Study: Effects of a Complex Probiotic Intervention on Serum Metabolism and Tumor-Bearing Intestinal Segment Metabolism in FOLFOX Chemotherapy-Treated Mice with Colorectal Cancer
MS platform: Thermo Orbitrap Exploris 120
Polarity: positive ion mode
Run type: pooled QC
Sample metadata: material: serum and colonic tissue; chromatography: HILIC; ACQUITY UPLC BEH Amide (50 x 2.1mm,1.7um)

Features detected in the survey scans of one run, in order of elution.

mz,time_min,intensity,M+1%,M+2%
827.702,1.57,5.1e5,55,-
908.077,1.57,1.3e5,-,-
169.061,1.57,1.2e5,-,-
910.740,1.57,9.3e4,-,-
90.410,1.58,2.5e6,-,-
779.606,1.58,9.6e5,46,-
793.621,1.58,6.1e5,52,-
817.701,1.58,3.6e5,-,-
819.637,1.58,2.3e5,-,-
412.342,1.58,1.9e5,-,-
819.738,1.58,1.4e5,-,-
205.086,1.58,1.2e5,-,-
781.553,1.58,7.3e4,-,-
133.072,1.59,8.9e5,-,-
849.624,1.59,1.5e5,-,-
852.643,1.59,1.4e5,-,-
985.070,1.59,1.3e5,-,-
1109.595,1.59,8.6e4,-,-
398.326,1.60,3.6e6,26,-
810.655,1.60,3.4e6,-,-
271.092,1.60,5.5e5,-,-
825.685,1.60,3.3e5,-,-
102.055,1.60,2.1e5,-,-
155.054,1.60,2.1e5,-,-
1086.750,1.60,1.2e5,-,-
90.186,1.62,1.8e6,-,-
90.521,1.62,1.4e6,-,-
90.297,1.62,9.3e5,-,-
90.633,1.62,3.1e5,-,-
88.853,1.62,3.0e5,-,-
795.633,1.62,2.1e5,-,-
803.688,1.62,2.0e5,-,-
88.964,1.62,1.4e5,-,-
1000.410,1.62,1.4e5,-,-
1118.576,1.62,1.3e5,-,-
89.962,1.63,2.1e5,-,-
1115.082,1.63,1.1e5,-,-
102.128,1.64,3.4e6,-,-
781.621,1.64,2.1e6,50,-
464.386,1.64,2.0e5,-,-
812.594,1.64,1.2e5,-,-
396.311,1.65,1.6e6,29,-
78.175,1.65,1.4e6,-,-
394.295,1.65,9.1e5,26,-
130.065,1.65,5.4e5,-,-
386.326,1.65,2.8e5,-,-
384.310,1.65,1.1e5,-,-
86.847,1.65,9.4e4,-,-
132.455,1.65,8.5e4,-,-
78.287,1.66,8.6e5,-,-
312.130,1.66,1.5e5,-,-
88.112,1.66,1.3e5,-,-
78.622,1.66,1.3e5,-,-
341.008,1.66,1.2e5,-,-
87.183,1.66,1.2e5,-,-
130.050,1.67,3.3e5,-,-
872.576,1.67,1.7e5,-,-
909.408,1.67,1.2e5,-,-
81.290,1.68,2.0e6,-,-
81.066,1.68,1.2e6,-,-
240.071,1.69,1.1e6,-,-
126.022,1.69,6.9e5,-,-
139.050,1.69,5.2e5,-,-
128.070,1.69,5.2e5,-,-
166.086,1.69,4.3e5,-,-
144.065,1.69,2.4e5,-,-
79.230,1.70,1.5e6,-,-
112.050,1.70,9.3e5,-,-
116.070,1.70,6.1e5,-,-
627.536,1.70,5.8e5,-,-
264.108,1.70,3.8e5,-,-
801.681,1.71,2.2e6,48,-
902.572,1.71,1.7e6,47,29
797.653,1.71,1.6e6,40,-
771.639,1.71,1.5e6,70,-
773.652,1.71,1.5e6,38,-
118.032,1.71,1.1e6,-,-
126.066,1.71,1.0e6,-,-
708.597,1.71,9.7e5,-,-
84.181,1.71,9.1e5,-,-
87.295,1.71,6.7e5,-,-
392.279,1.71,6.5e5,-,-
790.622,1.71,6.1e5,-,-
830.686,1.71,6.0e5,-,-
87.071,1.71,4.9e5,-,-
84.405,1.71,4.5e5,-,-
84.292,1.71,4.1e5,-,-
83.957,1.71,3.7e5,-,-
769.561,1.73,3.2e6,48,-
76.618,1.73,2.8e6,-,-
677.561,1.73,2.0e6,37,-
735.570,1.73,1.9e6,43,-
81.178,1.73,1.9e6,-,-
751.576,1.73,1.8e6,49,-
298.114,1.73,1.5e6,-,-
767.542,1.73,1.5e6,42,-
777.494,1.73,1.2e6,-,-
81.513,1.73,1.0e6,-,-
536.406,1.73,8.9e5,-,-
1076.840,1.73,8.7e5,-,-
